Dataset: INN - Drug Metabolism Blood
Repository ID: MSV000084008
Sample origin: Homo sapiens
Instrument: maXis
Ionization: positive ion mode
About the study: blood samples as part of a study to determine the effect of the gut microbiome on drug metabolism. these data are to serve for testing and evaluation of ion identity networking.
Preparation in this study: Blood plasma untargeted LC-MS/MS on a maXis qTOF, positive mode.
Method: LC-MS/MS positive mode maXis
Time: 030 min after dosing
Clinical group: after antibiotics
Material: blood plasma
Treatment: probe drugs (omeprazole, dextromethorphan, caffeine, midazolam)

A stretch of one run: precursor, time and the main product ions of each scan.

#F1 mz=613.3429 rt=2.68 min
strong (>30%): 613.342
medium (5-30%): 179.121 245.060 297.971 310.828 432.883 486.872 545.147
weak (<5%): 310.174 396.999 442.926 458.875 476.857 581.499

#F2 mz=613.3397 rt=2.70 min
strong (>30%): 613.337
medium (5-30%): 359.026 414.930 435.727 447.818 472.827 499.988 504.937 508.958 530.205 568.977 575.044 587.686
weak (<5%): 471.888

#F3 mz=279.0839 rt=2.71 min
strong (>30%): 279.088
medium (5-30%): 261.091 276.935
weak (<5%): 261.070

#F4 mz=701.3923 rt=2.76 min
strong (>30%): 644.007 701.394
medium (5-30%): 129.102 214.954 220.156 329.918 357.922 371.971 486.995 512.857 538.819 595.003 642.144 645.012

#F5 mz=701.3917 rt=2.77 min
strong (>30%): 644.014
medium (5-30%): 90.975 407.931 413.471 426.922 457.902 548.736 586.746 629.087 645.006 646.005 701.391
weak (<5%): 135.004 270.974

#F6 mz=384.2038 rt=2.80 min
strong (>30%): 384.206
medium (5-30%): 103.038 210.113 247.100 299.075 320.016 325.000 331.067 360.947 381.687 382.191
weak (<5%): 265.021 313.981

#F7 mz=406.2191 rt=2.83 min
strong (>30%): 406.216
medium (5-30%): 195.144 209.099 223.878 236.965 236.986 279.911 288.169 344.965 358.995 360.114 372.072 403.707 404.200

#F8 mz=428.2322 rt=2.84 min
strong (>30%): 428.229
medium (5-30%): 245.092 296.146 322.828 346.978 381.354 385.955 386.959 391.958 417.745 426.217

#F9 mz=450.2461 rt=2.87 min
strong (>30%): 166.087 229.052 274.153 337.098 368.838 384.988 393.043 398.415 432.229 436.824 446.992

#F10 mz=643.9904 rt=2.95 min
strong (>30%): 203.076 258.837 406.941 425.196 454.838 493.951 506.883 524.769 559.826 570.234 587.097 610.259 628.870 642.336

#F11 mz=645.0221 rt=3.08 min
strong (>30%): 301.124 307.808 307.965 318.941 328.101 501.749 578.002 582.041 600.918 601.068 603.757 604.947 621.010 642.359

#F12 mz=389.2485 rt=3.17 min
strong (>30%): 389.253
medium (5-30%): 203.019 252.000 305.001 311.112 311.879 328.897 330.020 344.775 344.982 347.006 364.895 369.266 371.186

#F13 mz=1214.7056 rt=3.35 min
strong (>30%): 186.077 204.085 274.093 1174.297 1174.401 1176.643 1210.345 1211.501 1211.625 1211.918
medium (5-30%): 86.100 138.053 984.355 1173.709

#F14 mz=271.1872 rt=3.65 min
strong (>30%): 271.189
medium (5-30%): 225.187 255.162
weak (<5%): 147.118 181.087 195.138

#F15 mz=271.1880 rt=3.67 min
strong (>30%): 271.188
medium (5-30%): 98.105 99.078 255.162

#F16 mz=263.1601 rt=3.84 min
strong (>30%): 147.118 155.086 238.947 240.909 243.116 252.996

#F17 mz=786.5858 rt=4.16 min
strong (>30%): 184.074
medium (5-30%): 184.948 420.785 445.191 457.450 485.043 580.656 604.507 622.038 722.831 723.613 733.044 733.863 754.716

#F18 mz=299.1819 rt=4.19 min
strong (>30%): 299.184
medium (5-30%): 133.100 167.080 169.126 211.174 212.111 212.896 215.883 217.889 218.192 251.910 253.175 254.181 275.826

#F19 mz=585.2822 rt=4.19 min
strong (>30%): 299.138 300.144
medium (5-30%): 99.988 145.085 185.103 193.196 284.117 300.184 317.876 324.928 361.029 426.869 535.944 568.236

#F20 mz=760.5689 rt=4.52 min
strong (>30%): 184.073
medium (5-30%): 211.014 433.284 491.789 510.553 696.601 721.027
weak (<5%): 122.061 327.867 348.285 408.008 631.988 677.599 694.489

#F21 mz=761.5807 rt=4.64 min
strong (>30%): 184.074
medium (5-30%): 758.569 761.587
weak (<5%): 125.002 185.057 185.080 324.978 333.747 414.801 474.798 524.032 695.867 722.496 730.910

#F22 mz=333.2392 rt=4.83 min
strong (>30%): 333.242
medium (5-30%): 157.934 162.907 221.196 221.882 222.881 252.859 272.876 316.092 331.148
weak (<5%): 169.030

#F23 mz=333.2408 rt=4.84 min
strong (>30%): 333.243
medium (5-30%): 83.022 133.105 231.827 239.215 240.271 244.130 285.129 300.084 319.384 331.304
weak (<5%): 295.120

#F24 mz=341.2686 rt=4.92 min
strong (>30%): 341.268
medium (5-30%): 178.166 179.010 264.987 267.234 274.826 311.846 337.168 339.236 339.285
weak (<5%): 184.895

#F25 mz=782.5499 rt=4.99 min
strong (>30%): 184.073
medium (5-30%): 185.076
weak (<5%): 418.019 422.151 424.143 575.421 575.486 578.515 599.504 680.549 717.963 723.480 725.947 742.185

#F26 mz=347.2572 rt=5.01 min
strong (>30%): 347.257
medium (5-30%): 123.117 128.988 144.974 153.938 184.890 234.899 259.037 263.152 287.801 294.804 345.238
weak (<5%): 344.409

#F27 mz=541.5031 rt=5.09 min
strong (>30%): 541.500
medium (5-30%): 162.997 182.983 185.074 215.061 220.985 228.042 237.117 275.245 345.966 408.781 432.951 538.282 539.431

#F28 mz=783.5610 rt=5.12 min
strong (>30%): 184.073
weak (<5%): 86.094 185.077 186.078 248.974 377.079 453.232 524.374 591.573 599.505 723.489 724.480 762.008 783.564

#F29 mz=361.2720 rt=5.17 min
strong (>30%): 361.270
medium (5-30%): 115.965 253.068 268.304 328.098 339.815 359.102
weak (<5%): 300.194 320.804

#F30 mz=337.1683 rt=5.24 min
strong (>30%): 225.042 337.167
medium (5-30%): 170.992 182.992 185.009 189.006 199.025 205.054 213.045 239.061 255.081 277.142 279.092 335.149

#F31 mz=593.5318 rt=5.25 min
strong (>30%): 575.517 593.534
medium (5-30%): 77.008 95.045 155.116 184.889 241.188 341.252 353.268 393.183 468.909 482.101 576.532 591.867

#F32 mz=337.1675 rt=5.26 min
strong (>30%): 337.168
medium (5-30%): 140.984 174.989 185.019 189.007 199.000 199.028 211.031 213.046 225.048 235.103 239.036 240.060 335.157

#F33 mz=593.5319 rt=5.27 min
strong (>30%): 575.529 593.533
medium (5-30%): 109.103 263.236 279.226 290.059 323.244 331.300 337.161 341.254 357.126 403.359 532.981 576.532

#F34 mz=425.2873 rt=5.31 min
strong (>30%): 425.288
medium (5-30%): 87.101 183.047 184.888 225.042 263.234 276.793 282.127 340.153 375.288 387.308 390.340 423.222
weak (<5%): 283.066

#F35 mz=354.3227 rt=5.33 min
strong (>30%): 313.288 331.303 354.319
medium (5-30%): 97.102 99.060 129.070 144.086 229.180 233.231 318.285 329.300 332.302 333.296 337.255

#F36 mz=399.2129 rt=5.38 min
strong (>30%): 399.212
medium (5-30%): 77.004 115.963 130.999 135.112 167.116 169.043 197.070 284.817 311.289 333.836 349.987 360.264 378.999

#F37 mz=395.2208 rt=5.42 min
strong (>30%): 313.170 315.159 331.176 349.188 351.181 367.201
medium (5-30%): 156.980 158.993 173.015 177.006 207.062 314.169 332.178 369.193

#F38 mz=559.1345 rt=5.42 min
strong (>30%): 301.212 559.131
medium (5-30%): 137.059 223.062 281.173 299.088 340.248 356.073 357.067 370.207 504.424 518.242 527.466 557.374

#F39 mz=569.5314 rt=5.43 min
strong (>30%): 569.535
medium (5-30%): 317.250 551.534 552.528 566.576
weak (<5%): 137.132 209.063 267.119 299.241 313.292 315.173 385.161 551.814 567.393

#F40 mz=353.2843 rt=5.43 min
strong (>30%): 75.026 77.004 97.047 111.117 117.072 126.089 131.088 147.084 152.997 187.032 295.289 313.282 331.310 333.820

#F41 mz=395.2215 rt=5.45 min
strong (>30%): 174.990 313.169 331.183 349.190 350.192 367.197
medium (5-30%): 167.035 173.013 190.998 199.024 332.177 333.178 369.184 372.221

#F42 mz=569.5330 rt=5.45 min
strong (>30%): 569.533
medium (5-30%): 311.322 551.529
weak (<5%): 173.120 184.082 219.104 284.814 325.160 357.322 376.377 428.311 493.321 497.516 553.536

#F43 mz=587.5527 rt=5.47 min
strong (>30%): 587.548
medium (5-30%): 297.037 299.142 361.243 420.265 433.733 584.282
weak (<5%): 145.985 211.099 241.193 256.046 436.304 448.296 448.346

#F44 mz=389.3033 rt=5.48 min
strong (>30%): 389.300
medium (5-30%): 80.950 121.102 125.021 143.125 202.063 242.057 247.989 281.054 341.306 346.967 350.269 387.230 387.379

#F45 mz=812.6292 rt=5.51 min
strong (>30%): 184.074
medium (5-30%): 146.980 625.506 750.507 808.590 809.592 810.592
weak (<5%): 184.174 397.368 470.327 604.546 626.507 749.524 770.969

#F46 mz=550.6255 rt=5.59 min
strong (>30%): 85.101 90.972 183.865 191.067 197.078 242.848 337.198 391.333 423.765 428.089 429.111 447.312 447.714 464.131

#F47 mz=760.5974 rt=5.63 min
strong (>30%): 184.074 760.586
medium (5-30%): 185.077
weak (<5%): 125.000 167.066 184.007 184.045 185.052 186.075 758.564

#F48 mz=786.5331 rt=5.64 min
strong (>30%): 184.073
medium (5-30%): 185.078
weak (<5%): 782.568 783.573

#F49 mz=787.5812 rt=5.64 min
strong (>30%): 184.073
weak (<5%): 185.080 524.374

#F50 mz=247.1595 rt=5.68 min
strong (>30%): 124.085
medium (5-30%): 119.954 125.093 134.036 203.140 206.139 235.903
weak (<5%): 163.964 212.140

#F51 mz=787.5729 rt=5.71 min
strong (>30%): 184.074
medium (5-30%): 185.078
weak (<5%): 524.365

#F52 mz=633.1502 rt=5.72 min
strong (>30%): 633.148
medium (5-30%): 180.955 223.064 271.243 301.065 356.067 357.071 371.096 373.102
weak (<5%): 300.054 374.092 447.121 580.138 585.197

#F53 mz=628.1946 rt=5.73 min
strong (>30%): 223.068 355.066 371.099 373.099
medium (5-30%): 149.045 208.920 281.053 356.067 359.031 372.101 374.104 429.080 613.576 625.418

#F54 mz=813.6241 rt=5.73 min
strong (>30%): 184.074
medium (5-30%): 809.582 810.589 813.615
weak (<5%): 166.098 181.029 185.074 413.224 544.907 647.584 750.673 776.191 792.266 810.531

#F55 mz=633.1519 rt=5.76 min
strong (>30%): 332.107 633.149
medium (5-30%): 179.030 225.053 252.136 306.093 331.108 339.035 344.102 357.056 372.106 491.297 557.068 631.235

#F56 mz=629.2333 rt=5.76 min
strong (>30%): 331.107 343.100 355.072 371.105 372.111 629.237
medium (5-30%): 281.050 297.084 344.109 356.065 357.065 429.097 445.125 447.120

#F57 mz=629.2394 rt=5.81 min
strong (>30%): 331.105 629.238
medium (5-30%): 295.111 297.109 343.096 355.074 356.098 392.279 395.832 554.630 563.362 626.351 627.350 627.539

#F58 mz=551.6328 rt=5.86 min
strong (>30%): 551.636
medium (5-30%): 206.812 217.043 217.100 271.969 298.348 339.167 381.309 386.765 404.130 488.834 502.656 532.437 549.387

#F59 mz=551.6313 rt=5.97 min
strong (>30%): 511.297 551.630
medium (5-30%): 93.068 179.017 184.889 223.886 228.879 273.201 369.796 377.186 380.893 402.200 506.130 549.469

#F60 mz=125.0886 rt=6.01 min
strong (>30%): 125.091
medium (5-30%): 84.064 102.957

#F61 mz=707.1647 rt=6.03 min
strong (>30%): 707.164
medium (5-30%): 175.993 179.027 179.065 184.072 190.905 206.896 275.080 300.065 371.100 371.796 398.753 639.982 705.469

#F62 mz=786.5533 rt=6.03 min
strong (>30%): 184.073
weak (<5%): 184.041 185.080 599.509

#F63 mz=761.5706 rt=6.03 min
strong (>30%): 184.073
medium (5-30%): 761.578
weak (<5%): 104.109 116.993 184.890 185.080 186.082 399.180 577.534 692.493 719.132 757.645 758.568 759.578

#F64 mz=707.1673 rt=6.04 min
strong (>30%): 707.171
medium (5-30%): 373.097
weak (<5%): 225.061 266.995 297.091 341.840 355.068 356.070 357.055 371.102 431.083 432.087 445.131 447.114

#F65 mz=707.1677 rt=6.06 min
strong (>30%): 707.168
medium (5-30%): 282.052 298.094 357.069 371.102 372.107 373.110
weak (<5%): 281.052 297.086 382.796 430.099 450.104 537.325 596.586

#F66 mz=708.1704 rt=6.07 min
strong (>30%): 708.165
medium (5-30%): 256.823 269.997 270.236 297.087 311.962 356.075 358.067 374.087 389.328 431.085 515.555 635.323 706.122

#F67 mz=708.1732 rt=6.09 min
strong (>30%): 101.062 153.085 239.957 263.033 266.137 288.939 371.111 411.917 448.114 482.668 523.318 536.367 546.642 706.306

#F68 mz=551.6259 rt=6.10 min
strong (>30%): 190.910 191.903 196.862 205.197 233.174 236.040 241.113 272.927 282.287 295.272 486.926 509.315 549.533 549.627

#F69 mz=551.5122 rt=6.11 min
strong (>30%): 80.947 161.092 223.004 241.953 268.302 296.256 313.281 314.279 344.862 428.049 488.693 508.355 513.053 514.399

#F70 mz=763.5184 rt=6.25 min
strong (>30%): 184.075 760.588 761.587
medium (5-30%): 101.072 185.082 186.075
weak (<5%): 247.179 263.046 363.222 437.172 442.316 547.660 556.408 761.750

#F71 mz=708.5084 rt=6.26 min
strong (>30%): 607.396 663.457 664.459
medium (5-30%): 184.892 206.893 335.186 343.760 439.200 443.068 495.270 544.733 551.331 665.464 683.352

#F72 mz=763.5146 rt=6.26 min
strong (>30%): 101.071 184.073 760.589 761.587
medium (5-30%): 185.076
weak (<5%): 100.110 177.013 242.086 376.729 477.070 527.061 580.671 703.592 735.815

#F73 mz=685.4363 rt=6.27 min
strong (>30%): 685.437
weak (<5%): 685.260 685.317 685.881

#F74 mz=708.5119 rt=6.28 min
strong (>30%): 495.268 607.387 663.455 664.459 708.514
medium (5-30%): 446.711 496.272 551.333 552.323 566.979 608.377 608.406 665.461 672.707

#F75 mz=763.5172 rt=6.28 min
strong (>30%): 101.070 184.074 760.591
medium (5-30%): 124.998 184.120 185.076 433.305 691.528 761.519 761.597
weak (<5%): 102.071 490.802 587.201 671.534

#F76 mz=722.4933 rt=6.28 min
strong (>30%): 685.435
medium (5-30%): 663.458 686.439
weak (<5%): 439.206 495.266 551.344 607.394 608.388 609.392 663.387 664.466 665.452 685.336 687.472

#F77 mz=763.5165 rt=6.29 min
strong (>30%): 101.070 184.073 761.588
medium (5-30%): 102.080 185.076 760.590
weak (<5%): 83.086 132.989 185.165 417.769 462.175 496.336 557.116 594.010

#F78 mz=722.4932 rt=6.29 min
strong (>30%): 685.435 686.439
medium (5-30%): 551.329 607.388 663.454 664.453
weak (<5%): 184.075 439.205 495.262 496.266 504.724 608.406 665.469 709.357

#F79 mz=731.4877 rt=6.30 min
strong (>30%): 686.443 687.441 688.447
medium (5-30%): 140.068 190.898 225.094 323.211 326.784 370.343 530.997 685.438 687.360 709.338 728.460

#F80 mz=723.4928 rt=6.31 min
strong (>30%): 685.434
medium (5-30%): 551.323 663.451 686.442 687.438
weak (<5%): 495.272 607.391 608.389 609.402 664.455 665.467 685.350 686.829 703.458

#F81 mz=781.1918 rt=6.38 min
strong (>30%): 184.074 781.189
medium (5-30%): 123.092 124.086 146.982 208.966 224.067 356.066 360.016 378.731 617.270 657.022 723.482 725.350

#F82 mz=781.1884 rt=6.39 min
strong (>30%): 184.074 781.192
medium (5-30%): 124.090 146.982 342.777 355.069 356.075 357.062 358.068 371.101 372.098 373.096 374.101 723.504

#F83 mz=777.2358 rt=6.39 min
strong (>30%): 223.064 297.082 355.070 359.030 371.102 373.098 445.121
medium (5-30%): 225.043 267.005 284.822 299.063 372.109 429.087 503.121

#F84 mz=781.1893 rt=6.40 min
strong (>30%): 184.073 781.186
medium (5-30%): 124.084 225.045 281.053 299.061 355.071 356.069 358.063 371.103 372.105 373.106 430.093 663.438

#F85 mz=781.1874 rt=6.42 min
strong (>30%): 184.074 781.187
medium (5-30%): 116.109 281.049 297.080 298.089 300.066 343.018 355.074 356.071 357.069 372.107 373.103 431.103

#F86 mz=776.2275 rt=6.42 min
strong (>30%): 149.045 223.066 281.051 299.057 341.017 355.067 356.073 359.082 371.102 429.094 430.094 445.118 446.118 504.117

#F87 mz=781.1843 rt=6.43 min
strong (>30%): 184.074 781.187
medium (5-30%): 116.108 223.065 342.771 355.068 357.072 358.078 358.812 371.102 372.125 374.098 577.545 768.358

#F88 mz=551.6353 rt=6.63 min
strong (>30%): 551.633
medium (5-30%): 140.067 217.194 271.802 288.834 289.129 298.347 384.747 385.949 423.191 450.229 485.232 485.366 548.338

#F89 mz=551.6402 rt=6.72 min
strong (>30%): 298.342 551.637
medium (5-30%): 76.936 80.951 82.949 90.977 107.968 184.888 217.040 291.278 296.995 299.315 343.154 383.184

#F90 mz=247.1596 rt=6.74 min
strong (>30%): 124.086
medium (5-30%): 125.084 148.086 190.118 206.139
weak (<5%): 80.948 165.110 240.869

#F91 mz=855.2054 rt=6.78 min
strong (>30%): 190.906 299.078 355.070 359.028 360.029 372.095 373.082 374.094 429.100 431.085 445.114 446.127 448.718 520.811
